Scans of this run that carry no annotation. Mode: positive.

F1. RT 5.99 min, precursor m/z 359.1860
148.9886:100 167.0021:9 172.0278:6 173.1298:9 181.9897:6 189.1178:5 225.1525:8 232.1674:9 263.1197:10 275.2650:8 305.1296:8 339.2807:8 340.2018:7 342.0727:11 357.3382:8 359.1822:63

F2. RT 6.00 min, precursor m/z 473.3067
85.0407:5 236.9464:5 259.1644:3 295.0992:3 297.1145:1 299.1355:4 299.1814:3 319.1759:5 335.1974:3 337.1786:2 338.1751:3 339.1422:3 342.1630:1 373.2302:3 375.2787:4 393.2798:4 395.1634:4 403.2743:3 405.1600:4 407.0498:4 409.0750:4 425.3448:3 427.1521:11 428.1498:2 429.1688:4 435.3106:4 448.1483:2 453.1808:3 457.3500:3 470.9487:3 471.2778:3 473.3087:100

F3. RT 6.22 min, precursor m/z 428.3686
99.0422:3 103.0496:4 114.0979:2 153.1258:2 309.2787:68 310.2771:12 386.1905:2 428.3735:100

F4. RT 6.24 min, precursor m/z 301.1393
82.0738:58 119.0321:34 198.1103:64 255.8508:19 256.1311:66 283.2257:71 284.1641:86 285.2297:41 285.2759:100 299.3498:75

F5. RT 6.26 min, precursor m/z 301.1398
139.1516:8 187.1429:2 259.2497:6 299.3543:18 301.1435:100

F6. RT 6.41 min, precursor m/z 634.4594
89.0573:14 121.0620:8 131.0667:11 149.1032:13 191.0348:16 195.0784:19 203.1449:12 215.1470:18 221.1315:13 247.2024:15 267.1589:15 273.2186:20 275.1552:11 291.2290:26 297.1571:11 336.2654:7 339.1926:12 347.1812:9 361.1267:11 417.2250:10 420.2255:13 425.2458:9 435.2273:9 437.3084:10 457.3703:8 503.3677:7 571.1091:7 573.3849:11 585.3903:12 597.3008:7 615.1653:10 617.4313:13 631.3424:7 631.3967:9 632.3234:9 634.4544:100

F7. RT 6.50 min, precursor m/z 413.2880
89.0581:10 119.0916:16 123.1189:11 238.1661:7 251.2448:6 257.2423:9 271.1654:16 327.0895:5 331.2121:8 333.1862:9 377.2249:9 378.2910:7 394.2070:11 411.3556:9 413.2844:100

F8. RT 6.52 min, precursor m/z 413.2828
117.0871:66 123.1176:100 133.0883:49 171.1248:63 191.1735:19 236.2085:57 261.0674:37 336.8820:46 351.3096:40 353.1692:30 369.2213:49 371.8692:21 393.2140:46 397.2914:68 411.2584:29

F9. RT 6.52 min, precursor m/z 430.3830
103.0576:7 118.0508:3 163.1506:4 190.1735:4 311.2931:100 312.2966:15 317.3007:3 324.3217:5 325.3460:5 328.3371:3 398.1187:4 410.3132:5

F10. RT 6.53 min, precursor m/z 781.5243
89.0594:2 123.0468:3 129.0556:2 173.0997:1 177.1069:2 227.1100:2 251.1168:3 252.1335:2 285.1302:3 291.1961:3 339.1828:2 361.1750:2 377.1862:2 389.2613:2 422.3200:3 441.2305:2 493.2740:2 499.2595:2 521.3984:2 522.3854:3 593.3564:2 623.5679:2 647.4263:1 665.4291:2 674.3696:2 682.3402:2 694.0034:3 745.4283:1 747.4272:2 763.4785:2 765.4863:2 777.5977:4 778.5801:3 779.4504:2 779.5946:2 781.5284:100

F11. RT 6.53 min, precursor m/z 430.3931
133.0869:6 177.1127:5 179.1501:5 199.0465:5 203.1837:5 286.1734:4 293.2396:4 295.0833:6 311.2952:100 312.2992:40 325.3223:6 345.1701:4 359.2119:3 372.2553:5 389.2476:5 391.1022:4 406.0334:4 430.3871:79

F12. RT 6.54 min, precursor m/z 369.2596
113.0957:9 160.1544:3 168.1116:11 177.1109:9 181.0780:8 223.0940:6 229.0975:8 250.2519:12 251.0490:8 251.0930:5 255.1961:9 261.2262:9 293.1381:7 296.1123:7 327.0745:20 328.0778:20 328.1902:7 369.2587:100

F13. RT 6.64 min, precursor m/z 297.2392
125.0902:2 189.1723:2 245.2266:2 275.2541:2 279.2361:3 297.2401:100

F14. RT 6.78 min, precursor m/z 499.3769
109.0985:11 127.1102:8 209.1207:19 249.1522:6 251.1638:12 255.1205:6 317.0919:5 335.2264:7 345.2404:5 347.1655:7 362.2361:4 401.3392:6 403.2869:8 412.1578:6 442.3264:5 445.3201:6 451.2320:2 454.1946:8 463.3652:7 479.1695:8 480.3387:7 485.3283:6 493.8884:3 494.7006:3 497.2816:9 497.3427:7 499.3790:100

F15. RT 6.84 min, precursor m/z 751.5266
133.0892:3 133.1035:5 155.1040:2 172.1331:4 181.1165:3 197.0873:2 245.0824:4 246.1201:4 253.1907:2 263.1226:3 283.2694:7 284.2578:3 293.2090:3 307.1918:2 309.2690:3 311.2910:3 341.1505:2 350.2933:3 384.1426:2 387.2801:3 397.2036:14 398.2050:4 405.1353:3 428.2751:3 437.2602:3 492.3257:2 511.2221:3 534.3597:4 560.2768:2 581.3425:3 592.4253:2 745.4252:3 748.4303:3 748.5779:3 749.4401:5 751.5182:100

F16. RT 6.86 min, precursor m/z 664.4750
117.0908:50 141.1613:49 161.0997:60 178.1095:44 199.1022:42 215.1544:29 223.0898:43 240.2378:36 283.2604:100 305.1411:43 309.1195:32 329.2394:55 348.1806:43 359.2304:29 372.2353:31 380.2314:40 397.2007:35 420.3425:45 455.3515:37 457.3571:63 458.3770:72 463.2479:29 485.3713:29 495.3376:72 505.3547:31 526.3459:29 581.0520:37 585.2708:31 598.0043:29 627.3508:36 627.4320:44 660.5276:30 661.3795:54 661.5467:29 662.4354:43 662.4877:76

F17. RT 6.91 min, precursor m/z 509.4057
89.0584:24 109.0980:27 112.1241:11 121.0984:12 133.0877:15 136.1038:16 171.0791:10 176.1554:8 177.1093:53 178.1129:18 183.2068:17 191.1132:13 193.1199:13 221.1432:11 239.1465:8 255.2311:50 256.2391:17 268.1265:30 271.2606:50 281.2021:16 283.1698:9 309.2768:11 315.2864:21 323.1289:9 327.1972:43 349.4321:11 369.1618:11 422.3380:12 440.3598:9 489.3456:9 490.2320:9 493.3666:12 494.3747:8 507.3429:13 507.3705:10 509.4090:100

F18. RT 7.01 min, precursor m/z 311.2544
163.1503:3 165.1326:2 195.1782:3 242.1191:2 249.0911:2 277.2206:3 294.2203:3 308.2467:2 309.3362:1 311.2514:100

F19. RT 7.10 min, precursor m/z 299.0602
225.0498:10 228.0432:6 229.0091:6 238.2286:5 239.2432:7 248.9859:10 256.2623:24 257.2491:7 265.0222:3 266.9997:5 268.0081:5 268.9914:4 281.0527:12 282.0556:6 283.0363:19 284.0309:8 297.2529:3 299.0620:100

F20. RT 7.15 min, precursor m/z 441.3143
110.1049:3 133.0828:4 151.0974:18 163.1455:2 166.0511:3 176.1499:3 203.1794:3 210.1381:3 233.0363:2 277.1698:3 283.2068:1 286.1946:3 287.1118:1 307.2443:2 309.1552:3 319.2582:2 361.3338:28 362.3336:10 365.1584:2 407.3339:2 415.2812:1 439.2036:2 439.3963:2 441.3162:100

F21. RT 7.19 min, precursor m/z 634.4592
89.0591:3 131.0736:2 133.0863:3 177.1098:1 179.1052:2 199.1200:1 200.8569:1 284.1769:2 311.2977:3 312.2986:2 339.2266:1 413.3791:1 631.3579:1 631.4067:1 632.4456:2 634.4588:100

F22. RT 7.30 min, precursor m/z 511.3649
99.0416:4 109.1002:4 172.1096:6 213.1620:1 229.1914:4 232.0613:4 232.1427:4 237.1548:4 265.1339:6 283.2594:3 287.0492:3 289.1474:1 306.1606:4 311.2499:3 313.2034:4 318.1358:3 325.2712:6 350.8351:2 365.1966:6 405.3643:5 416.2347:6 451.3266:4 463.2452:1 493.3429:4 495.4090:4 509.2861:4 509.3268:2 511.3605:100

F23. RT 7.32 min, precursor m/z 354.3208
92.0549:10 95.0190:7 113.0783:11 129.0749:12 135.0817:12 147.0823:10 157.1076:10 182.1985:10 235.2343:5 236.1760:5 273.2269:10 286.2720:8 293.9676:3 309.3472:4 313.2834:10 314.2861:17 319.2329:9 319.2943:7 320.3063:9 331.3014:76 332.3106:12 333.3005:9 349.2302:4 349.2979:13 350.3090:16 352.2951:7 352.3311:7 354.3165:100

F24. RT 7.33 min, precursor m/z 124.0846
124.0394:24 124.0866:100 124.4483:1

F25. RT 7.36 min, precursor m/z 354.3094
75.0255:9 95.0148:4 99.0654:15 107.0505:5 121.0022:6 131.0888:6 147.0853:6 149.0937:6 169.1438:8 206.1510:4 267.2571:11 289.2490:7 313.2508:5 313.2912:23 314.2736:3 331.3027:100 332.3056:38 332.7153:6 333.2992:5 335.2134:5 335.3011:5 336.3150:9 349.3188:16 350.3145:8

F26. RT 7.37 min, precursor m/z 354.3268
75.0243:12 95.0169:11 111.1137:14 117.0708:9 118.0725:6 124.0364:12 127.0888:15 129.0759:26 153.0891:8 154.0957:15 177.1648:9 238.2207:9 261.2035:12 265.2461:7 274.2665:5 293.1509:18 295.2807:8 313.2902:6 314.2942:6 323.1871:7 331.3020:100 332.1874:6 332.3094:36 333.3044:20 337.3063:5 349.3107:7

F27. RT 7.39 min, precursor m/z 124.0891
123.0953:16 124.0339:25 124.0880:100

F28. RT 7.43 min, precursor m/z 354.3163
99.0615:7 111.1150:10 127.0932:12 131.0941:7 141.1116:8 158.0222:5 163.1171:10 213.1747:7 237.0655:5 239.2135:5 251.2723:4 285.2588:7 308.9106:10 313.2891:8 314.2887:6 315.2860:5 324.3492:8 329.2898:5 331.3051:99 332.3116:20 332.7834:3 333.2998:8 336.1994:6 337.2198:7 337.2844:7 337.3243:7 349.3095:13 350.3136:20 354.3194:100

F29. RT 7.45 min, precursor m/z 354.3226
100.0650:11 101.0457:7 113.0557:8 125.1312:7 131.0900:9 136.0804:6 140.0836:11 142.1083:7 147.0857:8 173.1358:6 230.1368:10 243.1971:4 285.2607:5 311.0474:5 313.2980:8 314.2984:12 331.3028:100 331.8027:6 332.3034:36 333.3099:8 337.2884:6 349.3171:9

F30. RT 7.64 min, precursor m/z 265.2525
97.1068:7 123.1214:9 135.1149:5 137.1363:16 151.1141:8 165.1703:11 191.1772:7 222.1716:12 248.2522:10 265.2500:100

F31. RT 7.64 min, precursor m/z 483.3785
97.0658:8 133.0815:11 169.0381:4 169.1920:3 193.1252:6 211.0435:4 227.1061:3 233.1838:3 245.1255:3 255.2112:4 281.1423:6 293.1586:5 297.1609:3 311.2917:5 314.2755:2 329.2390:5 339.2855:9 367.1724:4 383.2624:2 393.0718:1 406.3779:4 419.0788:4 422.3308:4 441.4009:4 446.3091:4 448.2723:5 452.2338:4 457.3428:3 478.0345:3 481.3535:42 483.3771:100

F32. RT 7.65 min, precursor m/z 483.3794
117.1049:2 138.1358:2 163.1461:2 178.1209:3 201.1703:3 205.1640:3 207.0995:1 213.1643:2 243.1252:2 247.2380:1 258.2500:2 264.8687:1 267.1256:3 270.3108:1 291.1884:2 326.2781:3 339.2983:4 340.2930:1 369.2584:3 373.3350:1 378.2359:3 391.1896:3 393.1246:2 405.3200:2 417.2042:1 419.3709:2 424.3412:1 428.1440:2 438.3582:1 452.2947:2 463.4353:1 466.3837:2 481.2621:2 481.3585:16 483.3798:100

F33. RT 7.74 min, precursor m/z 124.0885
123.0915:15 123.1212:8 124.0363:19 124.0874:100

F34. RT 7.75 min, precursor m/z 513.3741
105.0397:2 109.0965:7 118.0895:10 125.0213:8 143.0171:8 155.1029:10 159.1216:13 177.1133:5 191.1824:9 210.0804:3 229.1021:6 232.1340:8 240.1285:7 311.3011:7 340.1107:11 353.1536:7 361.2431:7 380.1831:3 381.2797:7 393.2069:6 411.1698:8 459.2917:7 464.3409:8 475.1922:7 493.2546:8 510.3851:3 510.4395:5 511.1469:5 511.2860:3 511.3498:19 511.4085:7 513.3724:100

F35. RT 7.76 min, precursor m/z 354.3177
75.0282:4 99.0595:6 111.0642:3 117.0740:11 121.0708:10 127.0956:10 131.0887:11 146.1123:5 159.1149:5 167.1795:6 181.1857:5 230.1258:4 239.1637:3 271.2510:6 279.1148:5 311.2926:5 313.2898:44 314.2891:4 315.3050:4 331.3030:90 332.3026:8 333.2993:6 349.3164:4 350.3053:4 354.3194:100

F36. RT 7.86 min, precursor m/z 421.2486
121.1017:9 133.0838:14 159.1129:11 169.1994:7 195.1260:45 196.9962:49 198.0025:18 233.0242:11 251.0472:11 251.0857:8 259.2094:5 270.2782:9 286.2789:7 309.1288:52 313.3067:4 327.1359:7 328.2758:7 367.2457:15 405.3567:8 419.3063:15 419.3713:34 421.2448:100

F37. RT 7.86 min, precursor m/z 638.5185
89.0609:19 117.0929:20 133.0855:29 153.1650:14 167.1057:11 177.1112:14 179.1157:17 211.0425:15 213.1672:11 223.1355:15 227.0955:12 241.1038:17 242.1427:22 242.1755:18 249.1414:13 253.1206:12 257.1702:18 279.1162:14 327.1926:17 333.1973:18 359.1361:11 383.3647:18 399.2364:12 428.3740:13 454.3320:13 465.3600:12 470.3476:18 483.3424:11 503.3219:14 514.2855:11 579.3448:11 621.4890:32 622.5076:16 623.4300:12 636.4810:11 638.5233:100

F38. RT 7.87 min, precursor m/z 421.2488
107.0656:5 109.0650:5 133.0842:6 139.1149:5 149.0257:4 185.1517:4 194.9323:2 195.1167:6 195.7709:2 196.1274:3 196.9968:19 197.9969:2 198.7803:1 200.0527:3 234.1820:5 236.1680:3 251.0333:3 285.1528:4 303.2448:2 307.1562:5 309.1232:36 309.9333:1 310.1464:4 313.3068:2 327.1360:3 362.2421:3 387.1119:3 401.3560:2 405.3765:4 419.2381:2 419.3038:2 419.3693:19 421.2489:100

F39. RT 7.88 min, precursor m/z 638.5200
97.0998:11 109.1026:15 121.0641:23 144.0790:18 168.0345:21 177.1163:24 184.0714:21 203.1172:20 221.1439:24 302.8330:16 337.1582:22 338.9424:17 339.3193:17 359.1609:15 371.2365:15 382.3539:15 397.2101:15 399.2330:21 401.1512:13 421.2428:23 427.3498:17 439.3488:23 453.3658:18 461.3728:16 494.3633:13 581.3736:16 605.4144:12 606.4683:11 620.4567:19 620.5056:13 621.4730:45 621.5031:45 622.5104:18 635.3425:13 636.4251:25 638.5176:100

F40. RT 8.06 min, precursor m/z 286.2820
79.0546:52 89.0563:22 113.1301:29 168.1415:13 201.1815:10 219.1926:43 247.2377:10 284.3273:100 286.2780:97

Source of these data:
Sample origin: Homo sapiens
Instrument: maXis
Preparation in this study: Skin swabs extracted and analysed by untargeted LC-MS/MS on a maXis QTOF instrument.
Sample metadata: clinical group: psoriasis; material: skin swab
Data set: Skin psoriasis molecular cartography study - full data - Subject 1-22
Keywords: Skin, Psoriasis
Repository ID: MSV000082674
